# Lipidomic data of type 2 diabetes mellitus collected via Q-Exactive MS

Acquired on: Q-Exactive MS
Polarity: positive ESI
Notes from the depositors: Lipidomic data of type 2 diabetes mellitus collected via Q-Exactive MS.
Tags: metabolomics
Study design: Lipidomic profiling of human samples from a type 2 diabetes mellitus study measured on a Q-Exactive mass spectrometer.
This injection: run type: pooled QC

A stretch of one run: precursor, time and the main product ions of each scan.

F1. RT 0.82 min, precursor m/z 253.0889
Ion m/z	59.061	108.927	116.968	132.963	168.983	195.036
abundance	100	32	50	10	16	43

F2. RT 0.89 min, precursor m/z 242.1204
Ion m/z	56.920	92.023	98.976	106.065	116.986	196.078	214.089	242.120
abundance	2	4	17	39	3	3	2	100

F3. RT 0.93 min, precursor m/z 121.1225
Ion m/z	53.003	59.050	60.045	60.053	61.029	61.040	62.930	65.039	92.020	93.045
abundance	78	52	80	48	14	18	23	19	13	100

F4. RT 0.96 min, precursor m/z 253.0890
Ion m/z	59.061	108.927	116.968	126.937	132.963	168.984	195.036
abundance	100	25	45	5	9	19	42

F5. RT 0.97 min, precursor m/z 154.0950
Ion m/z	70.066	73.077	81.071	88.958	92.023	98.097	98.984	109.077	111.092	116.968	124.100	137.107	138.115	154.096
abundance	2	2	4	2	4	5	3	2	9	5	5	3	2	100

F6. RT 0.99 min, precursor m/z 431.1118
Ion m/z	90.977	92.022	116.968	152.032	152.044	193.008	195.036	237.082	255.926	266.247	394.061
abundance	13	12	100	6	6	6	91	84	6	7	7

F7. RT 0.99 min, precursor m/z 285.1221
Ion m/z	96.896	116.968	150.955	193.002	237.906
abundance	11	100	25	16	12

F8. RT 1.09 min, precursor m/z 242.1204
Ion m/z	74.967	92.020	93.058	98.976	106.065	116.985	242.120
abundance	2	6	2	14	27	4	100

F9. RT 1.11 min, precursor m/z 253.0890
Ion m/z	59.061	108.927	116.968	132.963	168.984	195.036
abundance	100	34	49	10	22	41

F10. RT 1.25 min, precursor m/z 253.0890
Ion m/z	59.061	92.023	108.927	116.968	132.963	150.956	168.984	195.036
abundance	100	5	27	47	8	4	20	41

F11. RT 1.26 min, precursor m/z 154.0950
Ion m/z	73.077	92.019	92.025	98.097	109.076	111.092	112.077	112.095	114.092	116.968	124.099	126.102	154.096
abundance	3	5	4	3	3	10	3	4	3	5	4	3	100

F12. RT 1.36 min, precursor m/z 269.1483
Ion m/z	56.050	76.076	92.021	139.107	160.085	162.877	189.202	215.126	242.137	269.147
abundance	40	45	7	7	13	7	7	100	62	43

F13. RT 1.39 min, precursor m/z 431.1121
Ion m/z	85.066	90.977	116.968	195.036	237.082
abundance	5	7	100	74	55

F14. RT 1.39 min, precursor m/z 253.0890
Ion m/z	59.061	108.927	116.968	126.937	132.963	168.984	195.036
abundance	100	26	44	6	8	19	43

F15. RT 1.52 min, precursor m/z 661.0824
Ion m/z	58.066	255.047	299.022	315.067	316.069	317.032	317.067	343.011	405.013	488.046	528.042	546.055	617.081	661.080
abundance	28	9	10	77	29	7	9	8	19	11	13	15	7	100

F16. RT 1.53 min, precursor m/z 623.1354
Ion m/z	181.064	199.076	217.092	225.054	243.065	261.075	269.044	287.055	305.066	305.141	331.044	332.048	349.172	623.133
abundance	6	6	4	22	18	5	13	42	15	4	100	5	16	32

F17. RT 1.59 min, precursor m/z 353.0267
Ion m/z	80.948	90.977	96.922	96.958	98.919	156.042	158.964	167.994	184.094	216.922	226.951	265.047	309.036	353.027
abundance	72	48	21	14	22	20	12	10	9	19	10	11	12	100

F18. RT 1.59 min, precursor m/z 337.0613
Ion m/z	74.097	80.948	82.945	140.068	141.072	204.024	265.064	279.056	337.060
abundance	7	12	9	100	8	7	6	4	37

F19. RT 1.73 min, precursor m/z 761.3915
Ion m/z	80.949	90.977	92.020	96.922	98.919	112.896	114.893	135.003	150.977	166.951	176.067	542.247	640.619	761.393
abundance	2	1	1	7	1	14	7	4	5	1	1	1	1	100

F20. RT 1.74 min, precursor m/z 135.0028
Ion m/z	62.982	91.054	92.024	135.003
abundance	25	4	4	100

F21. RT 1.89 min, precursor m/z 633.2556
Ion m/z	148.075	227.118	241.097	255.112	271.144	283.107	299.138	300.143	301.118	315.133	333.145	427.150	429.166	633.253
abundance	6	6	5	26	11	10	100	9	14	7	13	6	6	91

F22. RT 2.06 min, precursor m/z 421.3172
Ion m/z	292.201	293.185	302.186	376.259	377.262	421.317
abundance	5	5	9	100	10	19

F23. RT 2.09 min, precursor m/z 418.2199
Ion m/z	119.086	120.089	121.092
abundance	100	72	19

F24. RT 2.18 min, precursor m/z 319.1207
Ion m/z	167.073	230.073	231.076	256.263	319.120
abundance	4	100	6	6	30

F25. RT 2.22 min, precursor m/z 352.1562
Ion m/z	83.061	109.045	123.024	138.071	148.055	150.071	162.071	179.098	191.098	212.087	253.113	281.132	324.150	352.157
abundance	11	4	18	12	4	12	4	5	13	14	10	20	100	10

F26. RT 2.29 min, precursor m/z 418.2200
Ion m/z	119.086	120.089	121.092
abundance	100	73	19

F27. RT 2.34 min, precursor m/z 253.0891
Ion m/z	59.061	81.070	108.927	116.968	132.963	147.117	168.984	193.003	195.036	224.091
abundance	100	6	32	45	8	7	21	6	45	7

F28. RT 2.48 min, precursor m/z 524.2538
Ion m/z	83.050	117.010	165.031	175.016	275.067	331.130	377.090	387.192	395.102	433.154	451.164	452.167
abundance	9	8	11	15	5	32	10	14	19	13	100	12

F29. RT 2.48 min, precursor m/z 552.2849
Ion m/z	83.050	117.010	165.031	175.016	195.036	331.130	377.091	387.193	395.102	433.153	451.164	452.167	496.222	552.285
abundance	12	9	10	14	9	37	9	14	27	16	100	6	13	11

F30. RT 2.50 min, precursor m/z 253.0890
Ion m/z	59.061	108.927	116.968	126.937	132.963	168.984	195.036
abundance	100	23	45	5	6	14	44
